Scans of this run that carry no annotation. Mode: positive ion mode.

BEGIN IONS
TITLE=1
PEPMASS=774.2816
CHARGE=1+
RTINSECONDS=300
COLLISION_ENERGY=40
120.081 100
127.039 13
163.060 10
166.087 49
216.961 58
216.987 16
241.917 8
256.222 7
300.946 10
300.978 12
379.994 9
END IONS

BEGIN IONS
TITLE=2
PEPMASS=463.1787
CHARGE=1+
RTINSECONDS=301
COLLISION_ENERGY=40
70.066 3
84.081 2
86.097 2
110.071 2
287.110 2
300.979 2
301.126 2
463.181 100
END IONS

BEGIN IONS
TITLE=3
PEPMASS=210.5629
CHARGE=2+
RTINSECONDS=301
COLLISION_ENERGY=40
62.463 11
65.039 13
70.066 11
82.065 13
90.055 49
91.055 24
95.050 12
98.976 16
105.070 11
107.086 14
121.029 74
123.044 21
134.105 18
137.060 20
147.008 30
149.060 24
151.039 19
161.047 22
164.072 15
164.107 36
165.018 35
165.055 14
167.070 100
178.059 11
179.034 13
181.086 37
183.066 12
192.030 18
192.103 17
193.050 14
210.563 97
219.018 17
237.029 15
300.966 37
303.076 11
321.086 13
END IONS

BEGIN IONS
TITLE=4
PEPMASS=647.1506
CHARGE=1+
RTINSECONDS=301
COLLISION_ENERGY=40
81.034 23
98.976 48
110.975 22
158.997 67
185.012 26
193.050 39
201.009 25
219.017 31
237.029 22
242.290 17
300.953 53
301.011 17
301.073 20
309.732 20
309.905 17
363.059 18
405.073 18
413.734 17
503.112 79
545.107 29
563.640 21
647.154 100
END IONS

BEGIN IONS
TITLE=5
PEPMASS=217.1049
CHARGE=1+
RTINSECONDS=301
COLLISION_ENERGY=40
72.081 1
138.994 1
160.916 1
186.969 1
188.926 1
188.948 1
202.964 3
203.016 1
217.105 100
END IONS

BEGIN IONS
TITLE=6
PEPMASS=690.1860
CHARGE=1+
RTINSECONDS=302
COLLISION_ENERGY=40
84.081 12
178.134 13
214.754 50
300.970 33
347.094 16
365.106 31
434.018 12
509.147 35
690.182 100
END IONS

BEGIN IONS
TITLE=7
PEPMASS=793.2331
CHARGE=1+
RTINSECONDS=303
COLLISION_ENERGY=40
84.081 7
149.069 7
225.776 4
284.793 5
300.951 20
301.866 5
336.259 5
347.094 6
365.104 10
793.234 100
END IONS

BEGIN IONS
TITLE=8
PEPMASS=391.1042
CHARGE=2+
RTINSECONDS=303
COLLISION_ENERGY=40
55.018 8
74.006 22
76.040 11
84.045 70
98.976 15
112.040 11
129.066 5
130.050 100
149.023 6
158.997 18
177.007 7
177.032 16
201.021 12
214.658 8
214.696 13
215.089 9
219.983 5
220.004 5
226.029 9
231.044 6
241.994 23
243.000 7
243.042 6
244.010 6
258.025 7
275.069 12
275.572 4
300.964 5
318.068 5
326.584 12
345.020 9
347.091 6
359.035 12
431.057 6
476.131 9
506.090 15
END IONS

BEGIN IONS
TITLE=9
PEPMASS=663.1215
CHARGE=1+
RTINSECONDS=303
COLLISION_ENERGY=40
123.065 19
132.958 21
158.974 35
216.981 33
222.969 18
234.989 100
242.247 21
277.001 83
300.967 51
379.032 49
421.041 22
466.426 20
519.082 46
END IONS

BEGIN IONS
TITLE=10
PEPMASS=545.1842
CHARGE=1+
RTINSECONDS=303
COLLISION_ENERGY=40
70.066 2
96.926 2
98.976 3
124.039 2
138.970 2
143.003 2
165.208 2
179.827 2
255.720 2
268.085 2
280.043 2
300.954 8
347.095 43
383.129 3
545.180 100
END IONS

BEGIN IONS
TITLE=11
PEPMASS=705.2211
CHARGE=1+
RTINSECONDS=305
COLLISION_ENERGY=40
300.919 3
300.937 5
300.986 5
422.772 3
543.167 9
705.220 100
END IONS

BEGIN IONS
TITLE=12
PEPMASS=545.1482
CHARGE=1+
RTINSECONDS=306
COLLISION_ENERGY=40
70.065 2
84.081 3
86.920 2
98.975 4
158.974 3
203.051 5
219.017 3
221.039 2
241.795 2
274.911 2
300.954 5
347.095 48
369.115 5
499.840 2
545.153 100
END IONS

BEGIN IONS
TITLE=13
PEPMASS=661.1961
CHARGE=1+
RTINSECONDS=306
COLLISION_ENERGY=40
60.909 3
84.081 6
175.040 7
185.042 5
192.040 11
203.007 4
207.066 13
207.817 3
300.946 5
300.979 4
331.101 5
429.140 6
645.339 4
661.193 100
END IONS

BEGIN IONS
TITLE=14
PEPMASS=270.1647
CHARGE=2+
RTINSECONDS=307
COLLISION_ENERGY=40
58.066 3
70.066 3
72.081 6
81.034 4
84.081 10
84.960 3
91.055 6
109.029 3
112.112 33
113.071 3
119.049 17
127.039 4
129.139 23
147.044 98
148.049 8
150.067 7
155.118 13
163.075 12
165.090 5
183.149 4
191.070 100
192.074 9
195.113 6
204.103 9
211.144 12
212.177 3
214.672 13
229.202 6
248.129 4
254.149 6
275.175 4
300.968 4
319.201 5
349.260 35
350.263 8
393.286 9
END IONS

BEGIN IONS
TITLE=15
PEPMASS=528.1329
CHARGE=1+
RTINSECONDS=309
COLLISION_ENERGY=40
85.029 1
95.010 1
96.018 1
97.026 1
112.013 1
113.021 2
141.051 1
157.046 1
169.048 3
185.043 5
185.082 1
186.016 2
201.037 3
202.044 1
203.054 4
204.062 1
245.061 2
259.079 3
287.071 1
300.972 2
303.103 1
305.082 1
319.100 1
331.100 3
347.095 25
347.141 1
348.097 1
365.106 9
366.107 1
393.102 3
456.147 1
468.096 1
528.129 100
END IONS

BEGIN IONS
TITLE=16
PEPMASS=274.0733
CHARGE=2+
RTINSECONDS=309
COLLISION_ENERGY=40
69.034 4
97.029 7
98.976 15
110.072 4
110.976 9
112.087 11
116.986 4
119.049 5
125.060 4
127.039 4
127.098 10
128.101 5
129.103 4
129.114 14
143.002 4
147.044 37
148.048 16
153.055 6
158.997 7
167.070 7
170.058 4
185.081 12
187.087 6
202.050 5
214.106 6
215.258 22
219.017 11
237.029 6
251.050 6
256.129 11
258.562 9
259.065 4
260.098 6
261.029 7
266.559 6
274.071 100
END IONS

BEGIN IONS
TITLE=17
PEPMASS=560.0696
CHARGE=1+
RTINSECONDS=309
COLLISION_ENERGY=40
55.935 6
132.958 14
140.963 6
144.959 17
151.980 6
158.975 22
170.973 5
174.969 8
186.970 9
191.974 24
198.969 10
209.984 18
210.970 16
216.979 25
219.969 27
234.990 73
235.964 8
236.972 5
237.979 11
261.980 14
275.992 7
277.001 100
277.975 12
279.990 12
295.012 10
300.949 7
337.022 9
337.995 6
364.012 5
379.030 6
380.005 19
398.013 22
440.029 34
470.039 5
500.047 16
560.070 31
END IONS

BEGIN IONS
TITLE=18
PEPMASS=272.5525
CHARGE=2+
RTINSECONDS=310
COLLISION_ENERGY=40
56.966 8
73.029 11
80.050 10
81.034 7
84.960 7
85.029 9
97.029 8
98.976 27
110.071 16
110.976 8
119.049 8
120.044 6
126.090 8
127.039 9
127.098 59
128.986 6
136.040 15
147.044 100
158.997 15
164.034 37
170.997 8
182.034 45
191.039 39
197.071 16
201.007 8
213.104 27
219.018 22
237.028 10
239.082 17
242.542 6
255.125 43
256.109 17
261.029 10
272.551 15
279.038 17
300.971 13
END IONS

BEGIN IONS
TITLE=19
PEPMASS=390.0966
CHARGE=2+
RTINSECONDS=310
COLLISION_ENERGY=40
55.019 5
74.007 4
76.040 24
84.045 100
102.055 4
112.040 6
130.050 98
142.050 5
145.061 5
177.033 6
193.086 4
199.072 5
214.680 9
214.718 9
221.537 4
221.559 5
241.994 14
253.009 4
256.010 5
257.077 4
258.024 5
258.050 5
258.551 4
267.026 14
274.061 21
275.069 6
285.057 6
308.056 5
309.562 5
316.570 15
317.066 11
326.583 8
345.020 5
359.035 6
471.058 5
506.087 8
END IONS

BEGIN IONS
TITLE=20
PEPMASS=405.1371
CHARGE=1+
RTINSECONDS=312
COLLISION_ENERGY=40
70.066 3
177.055 2
243.121 6
261.095 5
343.137 10
345.115 5
375.200 37
376.204 3
405.139 100
END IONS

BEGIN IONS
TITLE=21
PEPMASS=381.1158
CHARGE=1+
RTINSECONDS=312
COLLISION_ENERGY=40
58.896 1
70.066 1
98.976 1
113.059 1
118.065 1
120.080 1
132.082 1
146.060 1
147.045 1
177.055 2
188.071 2
300.937 1
300.974 2
381.115 100
END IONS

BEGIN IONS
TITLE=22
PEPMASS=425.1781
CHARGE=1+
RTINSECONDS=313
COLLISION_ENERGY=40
70.066 1
72.081 1
197.005 1
203.053 1
249.072 1
300.955 1
367.136 1
371.234 1
389.242 1
407.256 2
425.177 100
END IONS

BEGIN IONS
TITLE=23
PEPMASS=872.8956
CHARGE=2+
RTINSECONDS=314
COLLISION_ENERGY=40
127.992 6
146.061 9
175.151 6
188.070 11
213.988 100
253.426 6
281.620 6
300.944 13
300.984 13
414.585 6
498.628 8
767.970 7
1318.330 7
1586.017 8
END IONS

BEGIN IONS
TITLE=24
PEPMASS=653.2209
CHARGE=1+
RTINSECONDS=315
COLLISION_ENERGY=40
70.066 14
88.907 14
146.061 77
188.070 100
205.098 54
300.956 44
373.453 16
END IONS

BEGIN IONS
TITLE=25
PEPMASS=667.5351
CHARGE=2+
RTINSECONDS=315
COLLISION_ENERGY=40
132.081 34
144.717 36
159.092 62
188.071 81
189.274 31
221.544 56
221.565 68
221.587 30
300.923 31
300.974 100
309.102 30
405.038 30
448.254 33
END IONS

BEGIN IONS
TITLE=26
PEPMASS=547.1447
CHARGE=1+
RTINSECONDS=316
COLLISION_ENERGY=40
121.029 40
203.035 28
215.087 23
295.060 100
307.060 52
308.069 25
309.076 23
321.076 80
322.083 21
325.071 64
333.076 30
335.092 32
337.071 35
347.092 19
349.070 84
351.086 37
361.070 42
363.086 30
375.088 22
379.081 98
391.081 48
397.090 26
403.081 30
409.092 65
415.128 19
427.103 84
433.092 34
451.102 34
457.109 27
469.113 67
481.113 50
493.112 23
499.123 51
511.124 98
529.134 70
547.141 94
END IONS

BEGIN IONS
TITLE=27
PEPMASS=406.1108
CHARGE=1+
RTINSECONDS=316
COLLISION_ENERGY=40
70.065 1
85.029 1
185.042 1
198.053 7
244.058 48
245.062 2
300.945 1
300.984 1
406.110 100
END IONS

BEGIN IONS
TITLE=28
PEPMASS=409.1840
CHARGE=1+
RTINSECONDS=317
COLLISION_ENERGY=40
55.019 1
72.081 1
98.976 6
116.986 1
121.029 3
146.060 4
158.996 3
188.071 8
203.053 31
205.097 4
215.058 1
215.236 4
215.262 1
217.049 1
219.018 3
229.121 3
237.028 1
257.068 1
295.060 4
297.075 1
300.959 1
307.060 3
308.067 1
320.090 3
321.076 3
325.071 11
335.092 4
337.070 2
345.078 2
349.072 2
363.090 6
381.106 5
391.081 10
391.257 2
392.085 1
409.182 100
END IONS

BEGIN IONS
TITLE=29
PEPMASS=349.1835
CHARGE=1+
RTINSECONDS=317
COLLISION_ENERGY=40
70.066 1
106.029 1
112.112 1
124.039 1
147.043 1
175.039 1
187.041 1
203.034 1
300.943 1
303.132 1
321.076 1
349.183 100
END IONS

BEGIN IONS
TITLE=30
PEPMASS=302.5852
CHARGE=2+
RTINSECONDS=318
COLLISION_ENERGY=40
56.965 26
70.066 33
84.045 100
86.097 16
98.976 31
122.027 52
124.052 39
127.097 23
130.050 65
141.053 20
145.028 26
155.016 67
164.107 21
177.055 52
196.035 29
206.023 24
213.941 69
213.968 32
214.054 32
215.071 30
216.078 39
217.082 25
220.170 18
221.029 39
233.083 31
247.043 38
249.057 42
251.070 69
257.040 48
257.541 17
258.062 40
265.052 25
266.043 32
272.045 72
282.034 32
300.978 19
END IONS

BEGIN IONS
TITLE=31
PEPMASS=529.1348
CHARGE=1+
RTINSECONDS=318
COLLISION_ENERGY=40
119.049 9
121.029 25
188.071 17
203.034 17
215.035 9
295.060 74
300.965 10
307.060 35
309.076 14
321.076 40
325.071 24
333.076 26
335.092 22
337.071 19
345.075 16
347.092 12
349.070 48
361.070 31
363.086 20
373.067 13
375.088 11
379.081 35
387.085 11
391.081 44
397.092 13
403.081 12
409.091 37
415.081 14
421.091 11
427.102 36
433.092 22
445.096 12
475.102 14
481.112 19
493.112 28
511.123 100
END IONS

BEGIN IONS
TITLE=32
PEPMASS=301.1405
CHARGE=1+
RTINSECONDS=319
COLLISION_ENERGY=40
171.057 86
227.048 20
241.086 23
257.039 20
272.044 51
283.109 100
END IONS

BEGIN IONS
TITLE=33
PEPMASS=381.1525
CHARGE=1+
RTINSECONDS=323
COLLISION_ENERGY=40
98.975 1
177.055 1
214.962 1
214.987 2
363.094 1
381.151 100
END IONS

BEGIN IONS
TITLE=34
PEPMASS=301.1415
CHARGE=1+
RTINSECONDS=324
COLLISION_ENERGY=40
70.066 5
132.081 5
149.060 8
151.039 20
153.070 6
159.091 11
169.032 6
171.056 8
177.055 10
179.071 10
180.058 6
181.065 12
188.108 10
197.061 7
198.068 18
209.061 8
210.068 7
211.042 21
214.975 20
226.063 36
227.069 6
240.078 8
241.086 100
242.089 9
243.065 6
255.067 11
255.113 5
258.052 8
259.108 10
269.081 47
270.085 6
271.060 6
283.110 9
285.124 11
286.046 11
286.083 11
END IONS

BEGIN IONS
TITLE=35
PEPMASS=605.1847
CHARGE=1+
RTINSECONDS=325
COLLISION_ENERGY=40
70.066 59
112.852 39
124.039 68
175.037 64
185.043 47
203.052 100
205.047 66
207.066 48
223.032 37
246.048 52
268.079 43
300.941 56
301.000 53
355.116 74
366.077 45
369.098 45
384.085 43
402.097 61
467.202 42
499.105 39
END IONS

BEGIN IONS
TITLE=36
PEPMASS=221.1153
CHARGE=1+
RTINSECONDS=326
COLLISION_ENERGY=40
58.066 100
74.061 4
91.055 3
105.070 3
130.065 3
133.065 2
133.101 3
146.060 3
147.044 2
148.076 8
158.060 3
160.076 8
161.060 9
161.133 2
175.112 2
176.071 4
203.071 2
216.121 4
END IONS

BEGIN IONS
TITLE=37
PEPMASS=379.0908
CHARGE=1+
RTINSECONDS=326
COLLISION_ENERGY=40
56.965 3
72.081 3
98.976 100
109.028 3
116.986 22
121.028 2
134.997 2
153.022 3
158.996 72
171.033 9
177.007 28
187.065 3
189.043 12
213.043 8
216.980 2
219.018 15
231.054 20
234.990 11
237.028 3
249.064 3
273.064 7
289.036 6
291.075 3
295.059 3
300.944 2
307.060 3
322.084 2
333.087 8
335.042 3
347.115 4
351.095 54
352.096 3
361.163 3
365.117 4
369.107 10
379.090 55
END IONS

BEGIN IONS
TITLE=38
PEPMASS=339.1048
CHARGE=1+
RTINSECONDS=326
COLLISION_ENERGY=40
62.982 2
69.034 2
81.034 3
85.029 2
93.070 1
95.050 1
95.086 1
97.029 1
104.993 20
109.028 1
116.992 1
117.034 4
121.101 2
127.039 1
135.003 2
137.059 1
145.028 17
149.060 3
165.013 3
177.055 43
178.058 2
195.065 1
217.843 3
219.061 2
247.076 1
300.962 1
307.096 1
307.150 1
321.097 6
339.102 100
END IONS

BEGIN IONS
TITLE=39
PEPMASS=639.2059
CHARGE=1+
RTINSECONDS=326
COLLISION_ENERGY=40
70.066 4
71.020 3
71.024 3
79.082 2
124.039 2
175.038 3
200.824 2
203.184 2
205.047 53
205.068 4
207.066 2
270.052 2
300.952 13
315.050 7
331.082 29
411.104 3
415.134 4
444.139 8
445.150 3
477.186 2
493.133 7
577.199 3
595.211 9
639.204 100
END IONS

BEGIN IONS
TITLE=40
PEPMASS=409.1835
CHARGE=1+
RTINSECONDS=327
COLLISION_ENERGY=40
409.113 5
409.183 100
END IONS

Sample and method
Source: Triticum aestivum
Instrument: Thermo Q Exactive HF-X Orbitrap
Sample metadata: strain: Zhengmai 7698; material: grain; extract: 80% methanol; method: positive polarity, C18; cultivar: ZM7698; sample source: wheat grains
Data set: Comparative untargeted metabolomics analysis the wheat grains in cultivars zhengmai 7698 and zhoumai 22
